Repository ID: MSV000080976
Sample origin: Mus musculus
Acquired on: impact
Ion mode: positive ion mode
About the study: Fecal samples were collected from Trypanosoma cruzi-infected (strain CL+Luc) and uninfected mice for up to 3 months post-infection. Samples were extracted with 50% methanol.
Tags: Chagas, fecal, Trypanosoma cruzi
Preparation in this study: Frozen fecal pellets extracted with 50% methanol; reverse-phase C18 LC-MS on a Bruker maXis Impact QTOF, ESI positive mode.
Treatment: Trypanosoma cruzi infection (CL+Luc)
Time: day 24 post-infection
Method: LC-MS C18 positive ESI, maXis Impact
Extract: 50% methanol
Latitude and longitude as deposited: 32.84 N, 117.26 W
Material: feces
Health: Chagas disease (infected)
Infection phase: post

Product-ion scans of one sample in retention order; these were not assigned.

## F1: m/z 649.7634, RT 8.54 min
m/z, Rel. Int.
87.0483, 5
89.0626, 4
99.0857, 6
115.0802, 8
117.0950, 13
133.0905, 13
144.0815, 5
157.1246, 5
175.1369, 14
177.1164, 7
233.1776, 6
389.2558, 6
391.2239, 5
393.2131, 6
419.2687, 5
447.2934, 10
505.3319, 5
563.3712, 7
609.3787, 5
623.4028, 5
647.4284, 11
649.7640, 100

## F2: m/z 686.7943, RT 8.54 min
m/z, Rel. Int.
99.0853, 43
115.0786, 23
117.0943, 100
133.0887, 26
175.1365, 63
177.1143, 26
186.1285, 33
233.1795, 60
389.2522, 39
447.2942, 31
563.3791, 29
621.4139, 38
664.1042, 27
664.4375, 33
664.7742, 34
665.4525, 23
679.4656, 24
683.4348, 71
683.7736, 34
684.1108, 28
684.4473, 34
685.2073, 30

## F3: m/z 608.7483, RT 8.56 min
m/z, Rel. Int.
99.0845, 24
115.0812, 26
117.0940, 65
133.0900, 41
157.1279, 27
175.1327, 26
215.1534, 22
313.2018, 25
331.2048, 27
389.2541, 100
391.1943, 46
447.2942, 69
449.2422, 23
468.2871, 21
505.3252, 23
563.3752, 30
565.3239, 22
586.0570, 43
586.4047, 23
605.3945, 39
605.7256, 35
606.7184, 25

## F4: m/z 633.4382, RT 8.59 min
m/z, Rel. Int.
87.0494, 51
99.0856, 49
115.0787, 35
117.0954, 94
133.0899, 72
175.1368, 52
177.1186, 38
233.1771, 38
313.2034, 45
377.2235, 37
389.2519, 59
391.2373, 66
447.2971, 51
505.3300, 35
521.3373, 36
563.3845, 39
621.4163, 37
623.4126, 40
630.0845, 100
630.4158, 81
630.7523, 59
631.9119, 76

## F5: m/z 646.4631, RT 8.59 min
m/z, Rel. Int.
87.0494, 28
89.0645, 33
117.0948, 73
133.0894, 49
144.0838, 30
157.1279, 36
175.1369, 65
233.1790, 28
313.1993, 31
331.2129, 28
371.2436, 30
389.2514, 46
393.2116, 47
447.2968, 71
505.3354, 60
563.3805, 52
621.4206, 47
643.0531, 30
643.4149, 58
644.0888, 97
644.4171, 89
644.7586, 100

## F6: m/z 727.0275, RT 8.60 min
m/z, Rel. Int.
87.0493, 26
99.0847, 40
115.0794, 41
117.0955, 100
133.0905, 26
157.1079, 40
157.1250, 30
175.1371, 82
186.1283, 37
233.1784, 45
313.2024, 30
331.2132, 34
389.2521, 90
390.2543, 20
447.2957, 99
505.3368, 79
506.3394, 29
563.3782, 65
564.3839, 19
621.4189, 62
622.4204, 18
679.4625, 54

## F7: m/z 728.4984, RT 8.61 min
m/z, Rel. Int.
99.0846, 2
115.0796, 3
117.0946, 7
133.0900, 2
157.1055, 2
157.1261, 3
175.1356, 5
177.1171, 2
186.1266, 3
233.1787, 3
313.2017, 2
331.2099, 2
371.2430, 2
389.2526, 7
447.2930, 7
505.3354, 8
506.3431, 2
563.3770, 6
564.3823, 2
621.4138, 4
679.4580, 4
728.4990, 100

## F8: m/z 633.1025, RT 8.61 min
m/z, Rel. Int.
87.0482, 33
89.0653, 26
115.0794, 54
117.0958, 87
133.0887, 29
157.1254, 44
175.1358, 45
177.1172, 40
186.1278, 32
233.1774, 42
313.2016, 32
349.1808, 26
361.2231, 26
389.2527, 64
407.2274, 39
447.2920, 64
505.3325, 69
563.3715, 31
621.4249, 32
630.0854, 100
630.4149, 61
630.7558, 38

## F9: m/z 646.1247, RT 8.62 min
m/z, Rel. Int.
99.0846, 17
115.0802, 28
117.0943, 49
133.0895, 25
157.1258, 17
175.1363, 34
233.1773, 26
331.2144, 21
389.2497, 37
393.2102, 25
447.2923, 59
448.2995, 19
469.2911, 23
505.3310, 40
563.3737, 24
621.4216, 21
625.3849, 18
642.9187, 18
643.0480, 18
643.4182, 18
644.0823, 74
644.4202, 100

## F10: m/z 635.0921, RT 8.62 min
m/z, Rel. Int.
89.0636, 4
115.0788, 5
117.0952, 10
133.0910, 5
157.1245, 6
175.1360, 5
313.2005, 7
331.2093, 5
349.1843, 4
389.2498, 8
419.2603, 4
435.2563, 4
447.2856, 11
448.3000, 3
477.3067, 4
505.3287, 8
563.3790, 9
621.4139, 6
622.4185, 3
631.9076, 5
632.1558, 7
635.0875, 100

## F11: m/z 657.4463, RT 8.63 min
m/z, Rel. Int.
87.0489, 57
89.0645, 39
103.0423, 30
115.0795, 27
117.0950, 100
133.0883, 50
175.1355, 55
233.1790, 44
389.2557, 67
404.2520, 28
437.2330, 33
447.2903, 75
495.2798, 38
505.3446, 54
563.3771, 44
611.3603, 28
621.4155, 44
634.7587, 40
635.1015, 47
635.4169, 40
654.4215, 74
654.7548, 35

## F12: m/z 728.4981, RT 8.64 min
m/z, Rel. Int.
87.0492, 2
99.0846, 3
117.0950, 8
133.0889, 3
157.1072, 3
157.1241, 2
175.1363, 6
186.1273, 2
233.1777, 3
313.2013, 3
331.2110, 2
389.2516, 7
447.2929, 8
505.3351, 7
506.3403, 2
563.3785, 7
564.3806, 3
621.4193, 6
622.4144, 2
679.4604, 4
680.4688, 2
728.4982, 100

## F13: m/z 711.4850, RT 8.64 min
m/z, Rel. Int.
87.0498, 22
89.0634, 32
99.0844, 58
115.0797, 45
117.0945, 100
133.0893, 65
157.1276, 41
175.1369, 76
177.1173, 34
233.1769, 24
391.2331, 20
447.2885, 23
463.2929, 21
621.4162, 21
667.4211, 26
695.4604, 24
707.7921, 48
708.1313, 72
708.4666, 69
708.8052, 33
709.1349, 22
709.4575, 27

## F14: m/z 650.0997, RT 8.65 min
m/z, Rel. Int.
99.0833, 10
115.0795, 9
117.0942, 16
144.0811, 7
175.1362, 17
186.1301, 6
233.1767, 7
313.1999, 8
371.2465, 8
382.2296, 7
389.2556, 17
393.2146, 7
447.2918, 18
448.2926, 7
469.2928, 7
505.3326, 10
556.3519, 6
563.3747, 12
621.4208, 9
625.3776, 9
647.4287, 7
650.0974, 100

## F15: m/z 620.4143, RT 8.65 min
m/z, Rel. Int.
99.0838, 7
115.0784, 7
117.0952, 20
133.0898, 14
157.1237, 7
175.1362, 9
177.1137, 5
186.1262, 4
233.1783, 4
305.1589, 5
371.2385, 4
389.2525, 15
391.2300, 5
417.2633, 4
425.2681, 4
447.2935, 16
477.2960, 4
505.3347, 5
512.3289, 4
563.3837, 6
618.0687, 5
620.4113, 100

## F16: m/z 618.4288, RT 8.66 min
m/z, Rel. Int.
87.0476, 24
89.0641, 45
115.0785, 42
117.0957, 100
133.0901, 35
157.1235, 30
175.1358, 39
313.1994, 29
331.2110, 43
367.2217, 25
389.2522, 54
390.2571, 24
447.2923, 69
454.2841, 25
479.2765, 24
483.8104, 24
505.3374, 47
537.3323, 24
563.3761, 45
595.3702, 30
615.4043, 62
615.7407, 49

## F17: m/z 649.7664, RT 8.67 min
m/z, Rel. Int.
99.0852, 5
117.0950, 11
166.0937, 4
177.1170, 5
233.1772, 4
255.1624, 4
313.2005, 5
331.2069, 6
371.2432, 5
389.2511, 8
393.2104, 5
447.2976, 11
451.2504, 4
498.3122, 5
505.3366, 9
527.3304, 3
556.3497, 4
563.3760, 8
567.3392, 5
621.4166, 6
625.3721, 5
649.7632, 100

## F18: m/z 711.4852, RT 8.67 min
m/z, Rel. Int.
87.0484, 27
89.0641, 19
99.0844, 59
115.0796, 48
117.0947, 67
133.0905, 61
157.1242, 20
175.1380, 47
177.1153, 51
233.1786, 34
389.2527, 17
403.2498, 16
435.2555, 15
437.2352, 17
593.3837, 19
623.4074, 21
653.7800, 17
667.4268, 20
707.7964, 59
708.1297, 100
708.4681, 77
708.7941, 29

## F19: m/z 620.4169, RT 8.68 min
m/z, Rel. Int.
87.0475, 5
89.0641, 6
99.0841, 6
115.0808, 4
117.0939, 13
133.0897, 8
157.1255, 7
175.1346, 8
233.1806, 4
313.1990, 5
331.2144, 6
363.2034, 5
389.2500, 12
409.2679, 4
425.2661, 6
447.2914, 12
448.2961, 4
483.3022, 5
505.3349, 7
563.3787, 6
595.3657, 9
620.4120, 100

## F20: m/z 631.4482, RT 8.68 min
m/z, Rel. Int.
89.0645, 14
99.0848, 15
115.0790, 16
117.0947, 54
133.0875, 19
157.1260, 13
175.1359, 25
177.1165, 12
186.1281, 16
313.1988, 15
331.2086, 17
349.1835, 13
389.2528, 37
447.2921, 53
505.3360, 32
563.3749, 19
564.3751, 12
581.3533, 12
621.4179, 25
628.7194, 13
629.4094, 100
629.7440, 65

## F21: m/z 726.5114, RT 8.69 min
m/z, Rel. Int.
87.0476, 31
89.0639, 39
99.0847, 52
115.0787, 54
117.0949, 100
133.0905, 45
157.1066, 37
166.0932, 23
175.1367, 65
177.1142, 40
233.1770, 40
313.2003, 24
389.2546, 93
447.2940, 80
448.2985, 27
505.3351, 81
506.3329, 26
563.3750, 69
621.4196, 56
679.4563, 49
722.8002, 42
723.1317, 43

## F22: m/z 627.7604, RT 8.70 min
m/z, Rel. Int.
89.0641, 33
99.0851, 42
117.0954, 100
133.0887, 48
157.1264, 29
175.1364, 64
233.1758, 30
313.1991, 30
331.2104, 30
389.2468, 58
407.2221, 37
429.2816, 44
447.2899, 70
505.3438, 56
523.3022, 38
563.3820, 44
605.4021, 51
621.4135, 48
624.7393, 87
625.0679, 68
625.4036, 60
625.7400, 32

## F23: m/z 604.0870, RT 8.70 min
m/z, Rel. Int.
87.0488, 46
89.0644, 57
115.0790, 33
117.0949, 100
133.0882, 56
157.1270, 38
175.1379, 70
255.1574, 30
331.2131, 40
377.2138, 34
389.2517, 66
432.2812, 34
433.2758, 28
447.2954, 36
477.3042, 33
493.3008, 33
505.3361, 61
506.3410, 29
563.3680, 42
600.7296, 48
601.0703, 77
601.4025, 38

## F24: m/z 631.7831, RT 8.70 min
m/z, Rel. Int.
115.0804, 12
117.0942, 39
157.1063, 10
157.1248, 10
175.1368, 17
233.1777, 11
313.2003, 13
331.2054, 15
349.1837, 18
389.2477, 27
418.2571, 12
447.2906, 41
448.2948, 10
465.2713, 13
505.3305, 28
563.3759, 29
581.3449, 11
605.7362, 12
621.4178, 22
629.4044, 72
629.7459, 100
630.0788, 64

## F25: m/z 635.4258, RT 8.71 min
m/z, Rel. Int.
87.0485, 8
99.0830, 9
115.0789, 8
117.0952, 24
133.0903, 10
175.1356, 19
186.1266, 8
233.1779, 8
313.1944, 9
331.2013, 10
389.2488, 22
407.2204, 8
418.7559, 8
447.2918, 29
476.2963, 10
476.7978, 8
505.3332, 25
506.3434, 9
563.3691, 17
621.4162, 10
632.4102, 9
635.4210, 100

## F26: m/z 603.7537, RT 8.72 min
m/z, Rel. Int.
117.0950, 100
133.0889, 35
175.1366, 48
177.1129, 21
197.1158, 22
233.1808, 24
313.2000, 35
377.2164, 25
389.2525, 66
403.2484, 26
432.2674, 22
432.7738, 21
435.2543, 36
447.2912, 60
490.3109, 31
493.2981, 25
505.3361, 40
563.3768, 46
600.3884, 21
600.7279, 50
601.0649, 51
601.3994, 29

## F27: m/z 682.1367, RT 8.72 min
m/z, Rel. Int.
89.0645, 26
99.0843, 46
115.0782, 22
117.0943, 67
133.0897, 42
144.0808, 21
157.1261, 26
175.1369, 46
177.1152, 36
331.2133, 18
349.1823, 24
363.2038, 23
391.2308, 22
410.2614, 20
419.2615, 19
435.2556, 17
447.2871, 20
667.4263, 19
678.7820, 41
679.1139, 100
679.4442, 59
679.7805, 20

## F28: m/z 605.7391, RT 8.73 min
m/z, Rel. Int.
87.0480, 4
89.0640, 5
99.0844, 4
115.0803, 5
117.0950, 12
133.0906, 5
157.1250, 3
175.1375, 10
313.1985, 6
331.2152, 4
377.2147, 6
389.2536, 11
403.2536, 6
432.2726, 5
433.2763, 3
447.2966, 11
491.3198, 4
505.3318, 11
551.3394, 4
563.3756, 5
603.4084, 10
605.7357, 100

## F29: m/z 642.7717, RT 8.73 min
m/z, Rel. Int.
89.0635, 24
115.0804, 33
117.0946, 100
133.0879, 46
144.0791, 26
157.1250, 39
175.1368, 51
177.1158, 30
233.1788, 48
389.2482, 76
447.2975, 65
448.3004, 30
505.3311, 86
563.3755, 28
620.0707, 60
620.4203, 54
620.7511, 45
621.0794, 51
621.4205, 43
639.4178, 56
640.4133, 55
640.7385, 43

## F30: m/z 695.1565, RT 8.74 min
m/z, Rel. Int.
87.0479, 37
89.0640, 44
99.0841, 25
117.0945, 86
133.0892, 55
157.1273, 32
175.1360, 79
177.1159, 57
233.1765, 32
389.2473, 32
447.2849, 36
449.2715, 21
491.3151, 26
505.3446, 23
563.3763, 30
621.4111, 29
665.4471, 25
691.7594, 27
692.0842, 31
692.7840, 94
693.1196, 100
693.4489, 100

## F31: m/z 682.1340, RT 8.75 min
m/z, Rel. Int.
87.0491, 45
89.0639, 58
99.0841, 40
115.0795, 60
117.0945, 99
133.0898, 92
157.1281, 52
175.1363, 85
177.1177, 60
233.1777, 39
389.2518, 46
391.2273, 29
435.2595, 29
447.2944, 29
477.3100, 31
505.3353, 30
653.4102, 28
667.4232, 30
678.7785, 73
679.1124, 56
679.4445, 100
680.4404, 31

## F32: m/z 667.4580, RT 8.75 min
m/z, Rel. Int.
87.0483, 25
99.0846, 25
117.0955, 32
133.0897, 24
157.1251, 23
175.1385, 22
177.1161, 26
233.1761, 21
366.2363, 15
391.2314, 16
419.2616, 20
447.2885, 20
449.2724, 20
463.2951, 15
621.4192, 15
637.4193, 15
664.1078, 56
664.4416, 100
664.7755, 67
665.1089, 27
665.4099, 15
665.4477, 17

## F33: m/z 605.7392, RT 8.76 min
m/z, Rel. Int.
87.0485, 6
89.0628, 4
99.0841, 5
117.0948, 12
133.0903, 6
175.1370, 5
177.1180, 5
233.1793, 6
313.2004, 7
331.2119, 5
377.2146, 4
389.2523, 15
447.2951, 9
461.2913, 6
490.3130, 4
505.3372, 8
506.3354, 4
519.3303, 4
551.3436, 4
563.3754, 9
603.4105, 9
605.7378, 100

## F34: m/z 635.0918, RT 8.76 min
m/z, Rel. Int.
99.0847, 6
115.0784, 7
117.0959, 10
133.0885, 9
157.1076, 5
157.1258, 8
233.1779, 7
313.2010, 9
349.1890, 5
389.2451, 13
390.2523, 4
447.2946, 18
505.3236, 10
506.3318, 6
563.3778, 15
581.3535, 5
621.4235, 8
632.4279, 11
632.9289, 13
633.0601, 5
633.4177, 10
635.0860, 100

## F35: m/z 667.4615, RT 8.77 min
m/z, Rel. Int.
87.0482, 41
89.0639, 37
115.0794, 39
117.0954, 91
133.0900, 43
144.0809, 27
157.1267, 30
175.1365, 66
389.2504, 30
391.2330, 27
405.2533, 38
447.2900, 27
505.3379, 31
507.3192, 32
535.3507, 28
551.3393, 28
579.3743, 28
651.4229, 26
664.1040, 83
664.4401, 100
664.7720, 62
665.4411, 33

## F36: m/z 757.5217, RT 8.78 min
m/z, Rel. Int.
87.0484, 3
99.0842, 3
117.0955, 15
133.0900, 4
157.1063, 4
157.1261, 4
175.1354, 9
186.1284, 6
233.1789, 5
313.2020, 4
331.2125, 3
389.2500, 7
390.2575, 2
447.2936, 10
505.3367, 9
506.3336, 3
563.3774, 9
621.4194, 6
679.4595, 6
680.4604, 2
737.5031, 4
757.5214, 100

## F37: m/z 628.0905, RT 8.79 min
m/z, Rel. Int.
87.0473, 21
99.0845, 30
117.0947, 100
133.0888, 22
157.1240, 30
175.1360, 70
177.1166, 27
233.1786, 20
313.2017, 34
331.2124, 30
371.2403, 21
389.2520, 57
407.2344, 24
447.2933, 69
505.3331, 42
563.3541, 29
605.4060, 36
605.7328, 43
606.0722, 34
621.3824, 23
621.4232, 46
626.4114, 24

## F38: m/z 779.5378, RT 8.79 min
m/z, Rel. Int.
99.0846, 4
115.0791, 3
117.0949, 11
157.1283, 3
175.1360, 6
186.1268, 5
233.1781, 3
375.2398, 3
389.2534, 5
433.2785, 4
447.2928, 6
505.3358, 4
549.3630, 4
563.3787, 3
665.4460, 4
723.4924, 3
776.1802, 31
776.5110, 41
776.8467, 26
777.1807, 13
777.5125, 9
779.5342, 100

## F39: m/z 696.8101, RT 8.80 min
m/z, Rel. Int.
87.0480, 33
99.0849, 34
115.0786, 33
117.0952, 100
133.0907, 30
157.1274, 24
175.1382, 55
177.1180, 25
233.1784, 40
389.2507, 50
447.2934, 70
481.2676, 31
505.3358, 56
563.3785, 38
571.3574, 22
621.4192, 36
655.3865, 23
679.4636, 23
693.1230, 65
693.4550, 92
693.7897, 68
694.1166, 35

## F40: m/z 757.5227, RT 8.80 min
m/z, Rel. Int.
99.0841, 4
115.0788, 3
117.0950, 10
157.1075, 3
157.1259, 5
175.1374, 9
186.1287, 5
215.1514, 3
233.1783, 6
313.1998, 2
331.2119, 3
389.2524, 8
447.2952, 10
505.3365, 8
506.3409, 3
563.3771, 9
564.3810, 2
621.4217, 7
679.4642, 6
737.5037, 5
738.5099, 2
757.5214, 100

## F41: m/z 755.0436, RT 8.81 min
m/z, Rel. Int.
99.0854, 36
108.0910, 23
115.0800, 28
117.0949, 100
133.0894, 23
157.1092, 33
157.1254, 44
175.1375, 80
186.1290, 42
233.1783, 48
313.2023, 24
331.2127, 24
389.2525, 75
447.2961, 85
448.2975, 21
505.3378, 71
506.3416, 20
563.3775, 53
621.4201, 46
679.4597, 40
737.5024, 36
751.8226, 20

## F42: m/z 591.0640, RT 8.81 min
m/z, Rel. Int.
81.0356, 4
99.0840, 5
117.0952, 12
133.0888, 5
175.1366, 4
255.1611, 4
313.2003, 5
331.2134, 5
389.2528, 11
391.2318, 3
410.2702, 3
429.2860, 3
439.2865, 4
447.2937, 12
505.3393, 10
563.3810, 6
564.3862, 4
565.3575, 5
588.1304, 6
588.3761, 7
588.9018, 5
591.0636, 100

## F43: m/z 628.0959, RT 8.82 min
m/z, Rel. Int.
87.0487, 34
99.0842, 50
117.0957, 100
133.0887, 39
157.1266, 38
175.1388, 48
177.1185, 34
233.1782, 62
313.2053, 55
331.2122, 38
389.2536, 59
447.2943, 94
505.3336, 60
563.3745, 76
605.4014, 44
605.7409, 52
621.4163, 73
622.4229, 37
624.7493, 51
625.0775, 57
625.4099, 56
626.4210, 48

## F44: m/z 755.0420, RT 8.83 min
m/z, Rel. Int.
87.0485, 18
99.0845, 43
108.0896, 19
115.0794, 28
117.0949, 100
157.1093, 24
157.1265, 41
175.1371, 72
186.1294, 24
233.1785, 53
313.2016, 18
331.2141, 23
389.2540, 74
447.2950, 76
448.2971, 21
505.3361, 62
506.3374, 20
563.3807, 65
621.4213, 60
622.4227, 20
679.4608, 51
737.5013, 36

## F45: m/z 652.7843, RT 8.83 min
m/z, Rel. Int.
87.0478, 28
89.0645, 44
99.0841, 47
108.0902, 22
115.0792, 35
117.0957, 100
133.0900, 70
175.1348, 33
177.1176, 39
233.1792, 42
389.2525, 39
391.2344, 24
405.2479, 23
447.2912, 35
477.3071, 23
505.3340, 30
551.3500, 24
649.4263, 60
649.7676, 79
650.0962, 46
650.4363, 44
650.7437, 23

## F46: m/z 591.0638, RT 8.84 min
m/z, Rel. Int.
89.0647, 4
117.0951, 11
175.1383, 6
313.1988, 4
331.2163, 5
333.1949, 5
389.2567, 9
391.2363, 4
410.2601, 5
439.2808, 4
447.2960, 13
448.3000, 5
449.2800, 5
468.3024, 5
505.3362, 9
526.3583, 4
563.3797, 7
565.3552, 4
588.1320, 4
588.3863, 8
588.8956, 4
591.0637, 100

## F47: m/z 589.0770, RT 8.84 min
m/z, Rel. Int.
87.0485, 30
108.0905, 23
117.0956, 56
157.1054, 31
175.1375, 50
331.2112, 36
333.1920, 23
352.2226, 24
371.2434, 25
389.2531, 92
391.2307, 34
410.2655, 34
439.2809, 30
447.2946, 100
448.3035, 42
449.2733, 34
468.3055, 35
505.3414, 66
565.3600, 36
585.7187, 28
586.0524, 48
586.3961, 33

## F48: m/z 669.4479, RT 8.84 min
m/z, Rel. Int.
87.0486, 7
99.0842, 6
117.0957, 16
133.0896, 10
144.0799, 6
157.1260, 9
175.1366, 14
177.1181, 7
233.1773, 7
313.2005, 6
331.2135, 6
389.2510, 12
411.2508, 7
447.2947, 13
477.3050, 6
505.3349, 10
527.3318, 7
563.3773, 7
564.3823, 6
607.4012, 6
621.4178, 7
669.4452, 100

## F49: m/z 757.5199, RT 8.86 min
m/z, Rel. Int.
99.0845, 3
115.0793, 3
117.0950, 8
157.1086, 3
157.1252, 3
175.1368, 6
186.1281, 4
215.1493, 2
233.1773, 4
313.2023, 2
331.2091, 3
389.2527, 7
447.2948, 9
448.2966, 3
505.3362, 9
563.3766, 8
564.3790, 3
621.4207, 7
622.4249, 2
679.4601, 5
737.5045, 4
757.5207, 100

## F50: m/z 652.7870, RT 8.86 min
m/z, Rel. Int.
89.0639, 46
99.0850, 32
115.0789, 30
117.0950, 100
133.0901, 44
157.1275, 41
175.1390, 65
177.1162, 45
233.1774, 32
371.2404, 31
389.2529, 46
447.2852, 61
463.2923, 30
465.2709, 29
505.3340, 43
563.3767, 45
621.4164, 36
623.3968, 28
639.3932, 28
649.4234, 79
649.7635, 59
650.0912, 30

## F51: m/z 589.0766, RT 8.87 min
m/z, Rel. Int.
99.0849, 24
117.0935, 29
133.0925, 17
157.1252, 17
175.1361, 28
233.1792, 17
313.2000, 19
331.2101, 17
371.2417, 16
389.2553, 33
391.2331, 16
409.2681, 16
410.2621, 15
447.2933, 44
449.2733, 18
487.3213, 15
505.3388, 36
563.3802, 19
565.3650, 22
585.7180, 100
586.0546, 51
586.3888, 27

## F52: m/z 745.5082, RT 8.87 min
m/z, Rel. Int.
87.0495, 29
99.0848, 29
108.0898, 17
115.0784, 33
117.0951, 100
133.0894, 33
157.1262, 60
175.1370, 74
177.1166, 17
186.1279, 15
233.1769, 34
331.2113, 18
389.2545, 36
447.2931, 49
505.3338, 48
563.3777, 38
621.4186, 32
679.4596, 32
737.5013, 25
741.8162, 22
742.1523, 28
742.4828, 18

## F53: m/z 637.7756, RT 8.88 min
m/z, Rel. Int.
89.0641, 38
99.0838, 28
115.0799, 31
117.0953, 81
133.0902, 50
157.1270, 25
175.1370, 71
177.1176, 34
347.2053, 25
391.2383, 23
405.2494, 19
447.2947, 49
449.2779, 23
477.3024, 21
505.3336, 41
507.3145, 24
634.7534, 50
635.0862, 61
635.4195, 100
635.6629, 48
635.9127, 64
636.1620, 28

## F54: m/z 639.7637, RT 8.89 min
m/z, Rel. Int.
81.0347, 5
99.0845, 10
115.0795, 6
117.0956, 17
133.0912, 10
157.1284, 6
175.1362, 11
177.1178, 6
233.1796, 5
313.2061, 5
389.2535, 9
419.2618, 6
447.2950, 13
461.2865, 5
491.3147, 5
505.3333, 10
563.3770, 6
621.4174, 7
637.0768, 5
637.4123, 7
637.6902, 5
639.7618, 100

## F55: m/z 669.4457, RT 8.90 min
m/z, Rel. Int.
115.0793, 7
117.0946, 16
133.0897, 9
157.1278, 7
175.1367, 13
331.2105, 6
382.2285, 6
389.2511, 19
393.2111, 10
447.2937, 16
451.2550, 7
498.3129, 7
505.3341, 15
506.3410, 6
556.3491, 5
563.3769, 15
564.3809, 6
567.3403, 6
621.4180, 14
622.4272, 5
625.3707, 5
669.4472, 100

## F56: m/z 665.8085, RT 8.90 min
m/z, Rel. Int.
99.0853, 11
115.0804, 12
117.0951, 30
133.0892, 24
175.1368, 21
177.1158, 12
331.2092, 12
389.2539, 31
393.2117, 15
447.2935, 43
451.2534, 13
498.3130, 15
503.3197, 12
505.3377, 34
509.2939, 12
563.3764, 22
621.4216, 17
625.3770, 14
662.4047, 13
663.4324, 100
663.7669, 99
664.0998, 63

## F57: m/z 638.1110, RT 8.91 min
m/z, Rel. Int.
87.0483, 25
89.0648, 33
99.0856, 38
115.0796, 28
117.0956, 100
133.0896, 52
157.1258, 40
175.1379, 77
177.1158, 28
233.1772, 35
389.2514, 55
447.2970, 53
454.2891, 31
505.3341, 45
535.3456, 30
563.3762, 46
621.4192, 35
634.7559, 48
635.0887, 29
635.4172, 73
635.6628, 51
635.9136, 85

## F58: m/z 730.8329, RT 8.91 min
m/z, Rel. Int.
87.0477, 18
89.0645, 33
99.0847, 37
115.0803, 25
117.0955, 66
133.0893, 46
157.1267, 42
175.1368, 58
177.1150, 29
233.1785, 26
391.2330, 18
463.2927, 19
535.3394, 20
593.3895, 17
623.3959, 18
681.4396, 18
727.1449, 78
727.4783, 100
727.8087, 72
728.1496, 30
728.4987, 74
729.0027, 61

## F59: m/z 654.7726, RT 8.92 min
m/z, Rel. Int.
99.0849, 7
115.0798, 6
117.0945, 15
133.0892, 11
175.1368, 9
195.1146, 6
233.1771, 8
313.2017, 11
331.2111, 9
349.1894, 6
360.2107, 6
389.2498, 24
407.2293, 7
447.2925, 19
448.2986, 7
476.2995, 7
505.3300, 19
506.3371, 7
563.3759, 13
621.4171, 12
639.3970, 10
654.7706, 100

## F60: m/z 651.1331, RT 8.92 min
m/z, Rel. Int.
99.0833, 15
115.0787, 15
117.0954, 53
133.0893, 24
157.1259, 22
175.1371, 25
233.1789, 20
313.2023, 24
349.1858, 17
371.2456, 15
389.2495, 40
407.2251, 16
409.2705, 15
447.2909, 57
465.2695, 17
505.3316, 50
563.3778, 31
621.4188, 28
639.3979, 23
648.7578, 88
649.0913, 100
649.4277, 76
